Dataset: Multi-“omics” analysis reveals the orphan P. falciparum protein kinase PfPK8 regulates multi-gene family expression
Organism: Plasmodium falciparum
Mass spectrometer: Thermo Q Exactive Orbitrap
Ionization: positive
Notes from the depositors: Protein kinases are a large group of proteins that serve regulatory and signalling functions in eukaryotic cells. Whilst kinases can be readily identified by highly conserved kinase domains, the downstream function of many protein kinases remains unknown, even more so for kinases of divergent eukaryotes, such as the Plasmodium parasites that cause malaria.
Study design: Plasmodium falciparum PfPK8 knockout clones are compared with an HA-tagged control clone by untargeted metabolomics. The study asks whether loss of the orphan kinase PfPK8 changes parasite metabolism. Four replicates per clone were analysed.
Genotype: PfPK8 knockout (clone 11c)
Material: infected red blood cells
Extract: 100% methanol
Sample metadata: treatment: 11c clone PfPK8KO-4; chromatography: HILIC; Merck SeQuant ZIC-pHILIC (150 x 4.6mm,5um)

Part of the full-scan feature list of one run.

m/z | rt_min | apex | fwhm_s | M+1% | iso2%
309.129 | 13.81 | 3.5e5 | 12 | - | -
205.068 | 13.81 | 2.7e5 | 14 | - | -
255.059 | 13.81 | 2.0e5 | 8 | - | -
544.236 | 13.81 | 1.7e5 | 12 | - | -
364.135 | 13.81 | 1.3e5 | 9 | - | -
273.052 | 13.81 | 1.1e5 | 5 | - | -
186.016 | 13.81 | 1.1e5 | 6 | - | -
183.086 | 13.83 | 6.0e5 | 16 | - | -
190.071 | 13.83 | 4.7e5 | 11 | - | -
170.042 | 13.83 | 4.1e5 | 10 | - | -
361.208 | 13.83 | 2.3e5 | 17 | 36 | -
146.165 | 13.83 | 1.9e5 | 59 | - | -
204.098 | 13.83 | 1.5e5 | 9 | - | -
547.210 | 13.83 | 1.4e5 | 7 | - | -
205.082 | 13.83 | 1.4e5 | 21 | - | -
271.033 | 13.83 | 1.4e5 | 7 | - | -
236.190 | 13.83 | 1.2e5 | 8 | - | -
129.055 | 13.83 | 1.1e5 | 9 | - | -
165.076 | 13.83 | 1.1e5 | 5 | - | -
285.069 | 13.84 | 6.9e5 | 7 | 12 | -
304.114 | 13.84 | 5.3e5 | 12 | - | -
508.261 | 13.84 | 3.1e5 | 7 | - | -
380.130 | 13.84 | 2.0e5 | 7 | - | -
412.304 | 13.84 | 1.6e5 | 11 | - | -
351.250 | 13.84 | 1.4e5 | 4 | - | -
547.148 | 13.84 | 1.2e5 | 4 | - | -
994.180 | 13.84 | 1.1e5 | 8 | - | -
686.098 | 13.86 | 8.8e5 | 10 | - | -
301.043 | 13.86 | 4.6e5 | 7 | - | -
212.073 | 13.86 | 2.3e5 | 19 | - | -
253.085 | 13.86 | 2.1e5 | 10 | - | -
147.065 | 13.86 | 1.9e5 | 11 | - | -
168.077 | 13.86 | 1.7e5 | 9 | - | -
452.360 | 13.86 | 1.4e5 | 16 | - | -
410.140 | 13.87 | 9.4e5 | 10 | 19 | -
111.044 | 13.87 | 2.7e5 | 128 | - | -
366.151 | 13.87 | 1.3e5 | 7 | - | -
320.093 | 13.87 | 1.1e5 | 11 | - | -
100.112 | 13.89 | 2.0e5 | 20 | - | -
702.070 | 13.89 | 1.9e5 | 9 | - | -
150.065 | 13.89 | 1.5e5 | 13 | - | -
675.106 | 13.90 | 6.8e5 | 8 | 47 | -
148.047 | 13.90 | 3.5e5 | 15 | - | -
687.100 | 13.90 | 2.1e5 | 10 | - | -
230.248 | 13.90 | 1.4e5 | 5 | - | -
1006.661 | 13.92 | 4.3e5 | 9 | 104 | -
926.194 | 13.92 | 2.0e5 | 4 | - | -
1160.200 | 13.92 | 1.7e5 | 8 | - | -
134.045 | 13.94 | 9.6e5 | 13 | - | -
828.647 | 13.94 | 4.2e5 | 5 | 66 | -
245.077 | 13.94 | 3.5e5 | 11 | - | -
966.176 | 13.94 | 3.2e5 | 9 | - | -
166.027 | 13.94 | 2.1e5 | 11 | - | -
147.065 | 13.94 | 2.0e5 | 5 | - | -
335.064 | 13.94 | 2.0e5 | 3 | - | -
148.076 | 13.94 | 1.3e5 | 18 | - | -
995.672 | 13.96 | 9.1e5 | 9 | 81 | -
1149.212 | 13.96 | 9.0e5 | 10 | 79 | -
664.233 | 13.96 | 8.5e5 | 8 | - | -
332.529 | 13.96 | 7.2e5 | 11 | - | -
267.098 | 13.96 | 7.0e5 | 11 | - | -
570.171 | 13.96 | 5.0e5 | 11 | - | -
342.141 | 13.96 | 4.8e5 | 10 | - | -
148.072 | 13.96 | 4.0e5 | 10 | - | -
412.139 | 13.96 | 3.7e5 | 10 | - | -
279.159 | 13.96 | 3.7e5 | 257 | - | -
697.539 | 13.96 | 3.6e5 | 6 | - | -
289.164 | 13.96 | 3.5e5 | 8 | - | -
485.334 | 13.96 | 2.5e5 | 7 | - | -
177.091 | 13.96 | 2.5e5 | 5 | - | -
246.133 | 13.96 | 2.1e5 | 13 | - | -
235.634 | 13.96 | 2.0e5 | 6 | - | -
231.170 | 13.97 | 3.4e5 | 207 | - | -
599.402 | 13.97 | 2.8e5 | 6 | - | -
303.068 | 13.99 | 1.2e6 | 14 | 8 | 6
456.209 | 13.99 | 3.8e5 | 16 | - | -
974.202 | 13.99 | 2.1e5 | 11 | - | -
971.700 | 14.00 | 6.3e5 | 10 | - | -
166.050 | 14.00 | 4.4e5 | 30 | - | -
525.061 | 14.00 | 3.3e5 | 7 | - | -
97.029 | 14.02 | 7.0e5 | 12 | - | -
97.025 | 14.02 | 1.7e5 | 13 | - | -
131.053 | 14.02 | 1.3e5 | 11 | - | -
136.062 | 14.03 | 9.4e5 | 13 | - | -
663.996 | 14.03 | 7.9e5 | 15 | - | -
308.233 | 14.03 | 5.9e5 | 6 | - | -
355.658 | 14.03 | 5.0e5 | 8 | - | -
307.958 | 14.03 | 3.9e5 | 6 | - | -
251.164 | 14.03 | 3.7e5 | 5 | - | -
245.059 | 14.03 | 3.1e5 | 13 | - | -
136.057 | 14.03 | 2.4e5 | 12 | - | -
308.149 | 14.05 | 1.0e6 | 10 | - | -
497.199 | 14.05 | 8.1e5 | 9 | - | -
710.310 | 14.05 | 7.0e5 | 12 | 31 | -
245.629 | 14.05 | 2.8e5 | 9 | - | -
107.911 | 14.05 | 1.6e5 | 10 | - | -
233.059 | 14.06 | 1.3e6 | 13 | - | -
519.179 | 14.06 | 5.2e5 | 18 | - | -
664.269 | 14.06 | 4.2e5 | 10 | - | -
242.630 | 14.06 | 3.7e5 | 8 | - | -
526.373 | 14.06 | 3.1e5 | 5 | - | -
142.032 | 14.06 | 2.5e5 | 9 | - | -
291.064 | 14.08 | 9.1e5 | 13 | - | -
162.022 | 14.08 | 4.5e5 | 15 | - | -
247.140 | 14.08 | 4.4e5 | 10 | - | -
1100.770 | 14.08 | 2.6e5 | 3 | - | -
148.069 | 14.08 | 1.9e5 | 4 | - | -
173.092 | 14.08 | 1.3e5 | 8 | - | -
214.100 | 14.08 | 1.2e5 | 23 | - | -
1124.741 | 14.09 | 5.7e5 | 11 | 92 | -
290.081 | 14.09 | 5.3e5 | 13 | - | -
425.167 | 14.09 | 2.9e5 | 8 | - | -
364.719 | 14.09 | 2.0e5 | 10 | - | -
498.202 | 14.09 | 1.3e5 | 15 | - | -
308.031 | 14.13 | 1.2e6 | 8 | - | -
177.127 | 14.13 | 4.7e5 | 256 | - | -
923.260 | 14.13 | 2.8e5 | 9 | - | -
174.087 | 14.13 | 2.7e5 | 9 | - | -
412.306 | 14.13 | 2.6e5 | 8 | - | -
430.722 | 14.13 | 2.4e5 | 9 | - | -
200.068 | 14.13 | 2.2e5 | 8 | - | -
365.112 | 14.13 | 2.1e5 | 7 | - | -
230.078 | 14.13 | 1.3e5 | 10 | - | -
214.118 | 14.13 | 1.2e5 | 6 | - | -
338.182 | 14.14 | 1.2e6 | 15 | 29 | -
505.262 | 14.14 | 4.1e5 | 10 | - | -
439.193 | 14.14 | 3.4e5 | 10 | - | -
299.712 | 14.14 | 3.2e5 | 6 | - | -
251.164 | 14.16 | 3.4e5 | 6 | - | -
993.179 | 14.16 | 2.9e5 | 13 | - | -
308.042 | 14.17 | 1.0e6 | 6 | - | -
231.140 | 14.17 | 6.2e5 | 11 | 32 | -
520.176 | 14.17 | 4.7e5 | 11 | 25 | -
922.258 | 14.17 | 4.6e5 | 11 | - | -
304.114 | 14.17 | 4.4e5 | 11 | - | -
213.090 | 14.17 | 4.2e5 | 13 | - | -
200.201 | 14.17 | 3.6e5 | 16 | - | -
875.698 | 14.17 | 2.8e5 | 8 | 132 | -
246.133 | 14.17 | 1.9e5 | 4 | - | -
452.360 | 14.17 | 1.8e5 | 17 | - | -
300.084 | 14.17 | 1.7e5 | 13 | - | -
314.159 | 14.17 | 1.6e5 | 6 | - | -
384.151 | 14.17 | 1.3e5 | 13 | - | -
637.156 | 14.19 | 5.5e5 | 16 | - | -
456.209 | 14.19 | 3.6e5 | 9 | - | -
276.119 | 14.19 | 3.1e5 | 13 | - | -
1029.242 | 14.19 | 2.5e5 | 4 | 81 | -
264.100 | 14.19 | 2.1e5 | 8 | - | -
814.687 | 14.19 | 2.1e5 | 13 | - | -
258.181 | 14.19 | 1.7e5 | 8 | - | -
240.143 | 14.19 | 1.6e5 | 7 | - | -
344.049 | 14.19 | 1.3e5 | 11 | - | -
697.689 | 14.21 | 2.4e5 | 6 | - | -
473.192 | 14.21 | 2.0e5 | 9 | - | -
441.344 | 14.21 | 1.9e5 | 7 | - | -
994.179 | 14.21 | 1.4e5 | 6 | - | -
491.157 | 14.22 | 5.9e5 | 16 | 23 | -
746.569 | 14.22 | 1.6e5 | 13 | - | -
219.026 | 14.22 | 1.4e5 | 6 | - | -
780.203 | 14.24 | 1.1e6 | 11 | 32 | -
239.139 | 14.24 | 8.9e5 | 13 | - | -
346.047 | 14.24 | 8.8e5 | 18 | - | -
341.764 | 14.24 | 7.8e5 | 222 | - | -
430.193 | 14.24 | 4.7e5 | 11 | - | -
145.049 | 14.24 | 4.2e5 | 6 | - | -
266.142 | 14.24 | 3.3e5 | 6 | - | -
250.119 | 14.24 | 3.0e5 | 24 | - | -
167.034 | 14.24 | 2.3e5 | 12 | - | -
266.644 | 14.24 | 2.2e5 | 6 | - | -
1087.283 | 14.24 | 1.6e5 | 5 | - | -
162.076 | 14.24 | 1.4e5 | 11 | - | -
190.107 | 14.24 | 1.3e5 | 11 | - | -
346.068 | 14.24 | 1.3e5 | 12 | - | -
147.065 | 14.24 | 1.1e5 | 10 | - | -
203.053 | 14.26 | 5.9e5 | 9 | - | -
252.108 | 14.26 | 5.0e5 | 11 | - | -
802.184 | 14.26 | 3.4e5 | 9 | 44 | -
184.087 | 14.26 | 3.0e5 | 12 | - | -
172.169 | 14.26 | 2.8e5 | 12 | - | -
251.164 | 14.26 | 2.7e5 | 25 | - | -
733.148 | 14.26 | 2.0e5 | 8 | - | -
958.216 | 14.26 | 2.0e5 | 8 | - | -
210.089 | 14.26 | 2.0e5 | 7 | - | -
626.661 | 14.26 | 1.7e5 | 5 | - | -
187.126 | 14.26 | 1.5e5 | 13 | - | -
86.096 | 14.26 | 1.2e5 | 6 | - | -
470.144 | 14.27 | 3.5e5 | 10 | - | -
132.074 | 14.27 | 3.3e5 | 5 | - | -
638.156 | 14.27 | 2.6e5 | 11 | - | -
332.070 | 14.27 | 1.8e5 | 4 | - | -
513.137 | 14.27 | 1.3e5 | 4 | - | -
132.081 | 14.27 | 1.3e5 | 14 | - | -
518.293 | 14.29 | 4.0e5 | 13 | - | -
148.050 | 14.29 | 3.7e5 | 7 | - | -
329.244 | 14.29 | 1.6e5 | 26 | - | -
791.192 | 14.29 | 1.4e5 | 7 | - | -
511.074 | 14.30 | 2.2e5 | 9 | - | -
86.060 | 14.30 | 1.9e5 | 15 | - | -
495.102 | 14.32 | 1.3e6 | 8 | 17 | -
300.204 | 14.32 | 3.0e5 | 16 | - | -
343.306 | 14.32 | 2.3e5 | 10 | - | -
279.119 | 14.32 | 2.1e5 | 11 | - | -
270.316 | 14.32 | 1.6e5 | 11 | - | -
225.160 | 14.32 | 1.4e5 | 12 | - | -
219.134 | 14.34 | 3.3e5 | 12 | - | -
133.086 | 14.34 | 1.7e5 | 35 | - | -
258.133 | 14.35 | 4.6e5 | 10 | - | -
317.154 | 14.35 | 3.8e5 | 13 | - | -
120.056 | 14.35 | 3.1e5 | 10 | - | -
114.055 | 14.35 | 2.8e5 | 14 | - | -
343.154 | 14.37 | 1.8e5 | 12 | - | -
280.092 | 14.38 | 5.2e5 | 11 | - | -
186.016 | 14.40 | 4.6e5 | 17 | - | -
166.050 | 14.40 | 4.4e5 | 23 | - | -
130.061 | 14.40 | 3.6e5 | 5 | - | -
223.097 | 14.40 | 3.6e5 | 36 | - | -
299.712 | 14.40 | 3.1e5 | 22 | - | -
125.000 | 14.40 | 2.9e5 | 13 | - | -
573.251 | 14.40 | 2.2e5 | 10 | - | -
232.154 | 14.40 | 2.0e5 | 7 | - | -
243.038 | 14.40 | 1.9e5 | 7 | - | -
400.219 | 14.40 | 1.7e5 | 11 | - | -
226.144 | 14.40 | 1.5e5 | 9 | - | -
349.766 | 14.40 | 1.4e5 | 15 | - | -
340.191 | 14.40 | 1.1e5 | 10 | - | -
184.046 | 14.40 | 1.1e5 | 12 | - | -
131.053 | 14.42 | 1.1e6 | 13 | - | -
148.080 | 14.42 | 8.3e5 | 12 | - | -
348.257 | 14.42 | 4.7e5 | 28 | 21 | -
485.199 | 14.42 | 4.4e5 | 33 | - | -
352.135 | 14.42 | 3.7e5 | 9 | - | -
227.064 | 14.42 | 3.4e5 | 9 | - | -
235.689 | 14.42 | 3.4e5 | 10 | - | -
148.016 | 14.42 | 3.3e5 | 8 | - | -
413.790 | 14.42 | 3.2e5 | 33 | - | -
359.148 | 14.42 | 2.5e5 | 16 | - | -
763.228 | 14.42 | 2.0e5 | 13 | - | -
152.032 | 14.42 | 1.9e5 | 12 | - | -
195.122 | 14.42 | 1.9e5 | 14 | - | -
340.215 | 14.43 | 5.4e5 | 10 | 39 | -
323.164 | 14.43 | 2.0e5 | 11 | - | -
347.249 | 14.43 | 1.9e5 | 8 | - | -
331.254 | 14.45 | 1.1e6 | 52 | 8 | -
149.058 | 14.45 | 8.4e5 | 13 | - | -
412.796 | 14.45 | 4.0e5 | 34 | - | -
317.097 | 14.45 | 3.3e5 | 13 | - | -
131.034 | 14.45 | 3.1e5 | 10 | - | -
146.165 | 14.45 | 2.4e5 | 24 | - | -
526.874 | 14.45 | 2.1e5 | 16 | - | -
285.119 | 14.45 | 2.0e5 | 20 | - | -
816.701 | 14.45 | 2.0e5 | 11 | - | -
480.113 | 14.45 | 1.8e5 | 9 | - | -
192.025 | 14.45 | 1.5e5 | 15 | - | -
198.089 | 14.46 | 7.2e5 | 11 | - | -
432.220 | 14.46 | 6.2e5 | 10 | - | -
219.098 | 14.46 | 5.0e5 | 11 | - | -
402.268 | 14.46 | 4.7e5 | 247 | - | -
403.193 | 14.46 | 3.3e5 | 12 | - | -
276.196 | 14.46 | 2.0e5 | 9 | - | -
158.154 | 14.46 | 1.8e5 | 8 | - | -
277.731 | 14.46 | 1.8e5 | 7 | - | -
359.192 | 14.46 | 1.6e5 | 10 | - | -
115.075 | 14.46 | 1.5e5 | 7 | - | -
257.150 | 14.46 | 1.3e5 | 11 | - | -
358.233 | 14.46 | 1.3e5 | 31 | - | -
148.011 | 14.48 | 4.1e5 | 11 | - | -
447.026 | 14.48 | 2.8e5 | 11 | - | -
317.082 | 14.48 | 2.4e5 | 17 | - | -
213.026 | 14.48 | 2.2e5 | 10 | - | -
718.539 | 14.48 | 1.5e5 | 7 | - | -
188.128 | 14.48 | 1.4e5 | 16 | - | -
180.100 | 14.48 | 1.1e5 | 13 | - | -
171.046 | 14.49 | 1.9e5 | 14 | - | -
556.192 | 14.49 | 1.6e5 | 10 | - | -
353.108 | 14.49 | 1.6e5 | 18 | - | -
336.048 | 14.49 | 1.3e5 | 12 | - | -
307.212 | 14.49 | 1.2e5 | 19 | - | -
328.111 | 14.51 | 3.5e5 | 9 | - | -
339.078 | 14.51 | 1.8e5 | 7 | - | -
132.086 | 14.51 | 1.5e5 | 11 | - | -
228.099 | 14.51 | 1.5e5 | 8 | - | -
431.261 | 14.51 | 1.4e5 | 7 | - | -
560.079 | 14.51 | 1.3e5 | 8 | - | -
271.090 | 14.53 | 8.4e5 | 11 | 6 | -
190.082 | 14.53 | 4.6e5 | 12 | - | -
232.101 | 14.53 | 3.6e5 | 18 | - | -
287.064 | 14.53 | 2.5e5 | 9 | - | -
201.087 | 14.53 | 2.1e5 | 10 | - | -
101.071 | 14.53 | 1.3e5 | 10 | - | -
686.346 | 14.54 | 2.4e5 | 12 | - | -
151.097 | 14.54 | 2.2e5 | 11 | - | -
310.113 | 14.54 | 1.8e5 | 8 | - | -
351.251 | 14.54 | 1.7e5 | 5 | - | -
133.073 | 14.54 | 1.4e5 | 13 | - | -
455.117 | 14.54 | 1.4e5 | 5 | - | -
173.056 | 14.54 | 1.3e5 | 4 | - | -
334.186 | 14.54 | 1.3e5 | 21 | - | -
260.168 | 14.54 | 1.2e5 | 6 | - | -
405.209 | 14.54 | 1.2e5 | 7 | - | -
161.081 | 14.54 | 1.1e5 | 14 | - | -
326.182 | 14.56 | 4.6e5 | 12 | - | -
422.106 | 14.56 | 2.1e5 | 6 | - | -
163.595 | 14.56 | 1.9e5 | 9 | - | -
239.106 | 14.56 | 1.8e5 | 8 | - | -
245.205 | 14.56 | 1.7e5 | 11 | - | -
337.135 | 14.56 | 1.6e5 | 9 | - | -
761.588 | 14.56 | 1.4e5 | 4 | - | -
269.194 | 14.56 | 1.3e5 | 8 | - | -
459.183 | 14.56 | 1.2e5 | 6 | - | -
762.598 | 14.56 | 1.1e5 | 12 | - | -
397.206 | 14.56 | 1.1e5 | 6 | - | -
143.070 | 14.56 | 1.1e5 | 14 | - | -
234.077 | 14.56 | 1.1e5 | 12 | - | -
347.192 | 14.57 | 4.1e5 | 13 | 27 | -
227.677 | 14.57 | 2.4e5 | 5 | - | -
249.080 | 14.57 | 1.4e5 | 9 | - | -
545.293 | 14.59 | 2.3e5 | 11 | - | -
192.138 | 14.59 | 1.9e5 | 21 | - | -
130.159 | 14.59 | 1.9e5 | 18 | - | -
342.263 | 14.59 | 1.1e5 | 4 | - | -
270.118 | 14.61 | 4.6e5 | 9 | - | -
303.138 | 14.61 | 4.2e5 | 17 | - | -
342.133 | 14.61 | 3.6e5 | 10 | - | -
271.104 | 14.61 | 3.6e5 | 13 | - | -
489.115 | 14.61 | 2.5e5 | 18 | - | -
248.149 | 14.61 | 1.4e5 | 11 | - | -
462.349 | 14.61 | 1.2e5 | 23 | - | -
332.257 | 14.61 | 1.2e5 | 7 | - | -
150.027 | 14.61 | 1.1e5 | 13 | - | -
203.052 | 14.63 | 6.1e5 | 10 | - | -
308.065 | 14.63 | 5.1e5 | 11 | - | -
320.074 | 14.63 | 3.3e5 | 8 | - | -
330.046 | 14.63 | 1.8e5 | 8 | - | -
321.166 | 14.63 | 1.7e5 | 10 | - | -
339.753 | 14.63 | 1.5e5 | 11 | - | -
306.075 | 14.63 | 1.5e5 | 9 | - | -
178.059 | 14.63 | 1.5e5 | 8 | - | -
156.090 | 14.64 | 1.0e6 | 11 | - | -
333.177 | 14.64 | 1.7e5 | 10 | - | -
274.103 | 14.66 | 1.2e6 | 10 | 10 | -
350.149 | 14.66 | 5.1e5 | 8 | - | -
230.096 | 14.66 | 5.0e5 | 9 | - | -
129.066 | 14.66 | 4.3e5 | 10 | - | -
441.159 | 14.66 | 2.7e5 | 8 | - | -
262.068 | 14.66 | 2.4e5 | 5 | - | -
284.127 | 14.66 | 2.3e5 | 8 | - | -
134.030 | 14.66 | 2.2e5 | 4 | - | -
191.066 | 14.66 | 2.0e5 | 5 | - | -
100.112 | 14.66 | 1.9e5 | 11 | - | -
199.101 | 14.66 | 1.7e5 | 14 | - | -
367.016 | 14.66 | 1.5e5 | 5 | - | -
145.049 | 14.66 | 1.4e5 | 11 | - | -
755.141 | 14.66 | 1.3e5 | 5 | - | -
221.176 | 14.66 | 1.2e5 | 4 | - | -
88.076 | 14.66 | 1.2e5 | 9 | - | -
419.177 | 14.67 | 8.9e5 | 11 | 20 | -
157.074 | 14.67 | 6.1e5 | 12 | - | -
195.003 | 14.67 | 5.0e5 | 8 | - | -
474.220 | 14.67 | 4.6e5 | 11 | 21 | -
328.117 | 14.67 | 2.7e5 | 5 | - | -
630.070 | 14.67 | 2.3e5 | 7 | - | -
625.114 | 14.67 | 1.8e5 | 9 | - | -
196.105 | 14.67 | 1.6e5 | 4 | - | -
253.122 | 14.67 | 1.5e5 | 6 | - | -
219.027 | 14.67 | 1.3e5 | 8 | - | -
190.047 | 14.67 | 1.3e5 | 4 | - | -
498.256 | 14.69 | 6.9e5 | 10 | 25 | -
267.082 | 14.69 | 3.9e5 | 5 | - | -
116.034 | 14.70 | 1.3e6 | 10 | - | -
741.126 | 14.70 | 9.6e5 | 7 | 20 | -
88.039 | 14.70 | 7.2e5 | 10 | - | -
156.094 | 14.70 | 5.7e5 | 11 | - | -
378.069 | 14.70 | 5.7e5 | 8 | - | -
173.021 | 14.72 | 1.1e6 | 11 | - | -
356.087 | 14.72 | 6.3e5 | 8 | - | -
339.092 | 14.72 | 3.4e5 | 9 | - | -
284.222 | 14.74 | 2.6e5 | 39 | - | -
86.096 | 14.77 | 9.4e5 | 3 | - | -
791.154 | 14.77 | 9.3e5 | 9 | 36 | -
427.106 | 14.77 | 7.4e5 | 15 | - | -
222.029 | 14.77 | 5.4e5 | 22 | - | -
974.217 | 14.77 | 4.7e5 | 8 | - | -
216.159 | 14.77 | 2.9e5 | 18 | - | -
458.081 | 14.78 | 6.6e5 | 9 | - | -
339.109 | 14.78 | 6.2e5 | 7 | - | -
613.296 | 14.78 | 4.3e5 | 9 | - | -
491.157 | 14.78 | 4.2e5 | 8 | - | -
184.012 | 14.80 | 1.3e6 | 9 | - | -
326.046 | 14.80 | 2.1e5 | 13 | - | -
713.156 | 14.80 | 1.7e5 | 7 | - | -
247.118 | 14.80 | 1.5e5 | 13 | - | -
86.096 | 14.83 | 8.1e5 | 8 | - | -
794.167 | 14.83 | 4.8e5 | 11 | - | -
91.784 | 14.83 | 2.5e5 | 10 | - | -
874.241 | 14.83 | 2.5e5 | 5 | - | -
98.984 | 14.85 | 1.2e6 | 16 | - | -
104.107 | 14.85 | 7.5e5 | 13 | - | -
395.161 | 14.85 | 6.6e5 | 18 | - | -
469.339 | 14.85 | 4.0e5 | 9 | - | -
733.272 | 14.85 | 3.3e5 | 5 | - | -
